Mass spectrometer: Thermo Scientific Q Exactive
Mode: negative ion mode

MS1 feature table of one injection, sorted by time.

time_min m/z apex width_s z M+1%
3.52 222.937 4.3e4 30 - -
3.53 106.024 7.8e4 12 - -
3.53 74.962 6.4e4 40 - -
3.55 123.989 3.9e5 48 - -
3.55 88.997 1.4e5 6 - -
3.55 180.926 6.5e4 39 - -
3.56 140.964 8.9e4 9 - -
3.57 174.017 5.7e4 10 - -
3.57 163.076 5.2e4 63 - -
3.57 161.876 4.6e4 43 - -
3.57 222.098 4.6e4 63 - -
3.57 156.067 4.3e4 75 - -
3.57 632.301 4.2e4 6 - -
3.58 99.009 2.0e5 55 - -
3.58 174.992 9.3e4 45 - -
3.58 235.181 8.0e4 50 - -
3.58 225.911 7.0e4 35 - -
3.59 130.134 2.4e5 3 - -
3.59 106.041 1.4e5 2 - -
3.59 156.965 5.5e4 41 - -
3.59 99.020 4.6e4 27 - -
3.59 252.036 4.4e4 10 - -
3.60 105.019 6.9e4 3 - -
3.60 85.004 6.7e4 52 - -
3.61 269.212 1.0e5 50 - -
3.61 96.962 7.9e4 15 - -
3.61 182.989 7.7e4 153 - -
3.61 130.104 5.1e4 16 - -
3.61 129.006 4.1e4 77 - -
3.62 141.071 9.2e4 7 - -
3.62 86.025 5.8e4 17 - -
3.62 215.051 5.4e4 31 - -
3.64 306.049 6.8e4 32 - -
3.64 105.019 6.2e4 3 - -
3.64 203.023 6.2e4 53 - -
3.64 176.983 4.3e4 5 - -
3.65 122.033 2.3e5 179 - -
3.65 88.040 1.5e5 32 - -
3.65 307.112 1.2e5 14 - -
3.67 130.040 3.5e5 4 - -
